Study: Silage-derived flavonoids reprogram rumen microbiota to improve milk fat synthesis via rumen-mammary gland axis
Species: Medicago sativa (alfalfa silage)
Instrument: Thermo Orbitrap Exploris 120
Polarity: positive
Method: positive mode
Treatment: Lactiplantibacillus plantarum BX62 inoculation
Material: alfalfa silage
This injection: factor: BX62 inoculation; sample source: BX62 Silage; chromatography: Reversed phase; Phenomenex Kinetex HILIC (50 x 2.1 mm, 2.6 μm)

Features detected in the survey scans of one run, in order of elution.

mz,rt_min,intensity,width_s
509.457,5.80,2.5e6,4
712.498,5.80,2.4e6,13
331.081,5.80,2.4e6,18
549.489,5.80,1.8e6,14
416.364,5.80,2.8e6,5
391.357,5.80,2.0e6,4
597.489,5.80,1.5e6,6
503.337,5.80,1.3e6,7
88.112,5.81,5.7e6,4
144.138,5.82,1.5e6,2
705.402,5.83,4.4e6,5
287.055,5.84,1.5e6,8
732.554,5.85,8.5e6,5
730.539,5.85,5.7e6,5
758.570,5.85,2.9e6,6
760.585,5.85,2.1e6,6
419.352,5.85,2.0e6,4
728.523,5.85,1.6e6,9
596.526,5.85,1.3e6,5
756.555,5.85,3.2e6,4
660.557,5.86,3.0e6,5
704.523,5.86,1.9e6,5
636.557,5.86,1.6e6,7
648.557,5.86,1.5e6,12
132.102,5.87,5.5e6,11
256.264,5.87,9.1e6,4
74.096,5.87,9.1e6,6
621.308,5.87,6.3e6,4
607.292,5.87,4.8e6,3
284.295,5.87,4.5e6,4
274.274,5.87,3.9e6,7
563.552,5.87,2.4e6,3
118.086,5.87,2.3e6,12
265.253,5.87,2.2e6,3
609.272,5.87,2.2e6,4
142.123,5.87,2.1e6,6
263.237,5.87,2.0e6,4
324.290,5.87,1.5e6,5
709.479,5.88,2.9e6,4
302.306,5.88,1.9e6,7
914.439,5.88,1.7e6,3
707.463,5.88,1.5e6,4
661.561,5.88,1.4e6,5
632.526,5.89,4.6e6,5
782.397,5.89,1.3e6,4
318.301,5.89,1.9e6,8
577.424,5.89,1.5e6,3
300.290,5.89,1.4e6,6
919.394,5.90,2.3e6,4
637.481,5.91,6.6e6,4
103.086,5.91,3.4e6,2
99.055,5.91,2.9e6,3
76.039,5.91,2.2e6,2
87.092,5.91,1.8e6,3
145.133,5.91,1.4e6,3
144.138,5.91,1.3e6,2
338.267,5.93,2.5e6,4
653.454,5.94,1.3e6,4
351.002,5.96,9.7e6,4
433.005,5.96,9.1e6,3
515.008,5.96,5.2e6,3
597.012,5.96,2.5e6,3
679.015,5.96,1.4e6,3
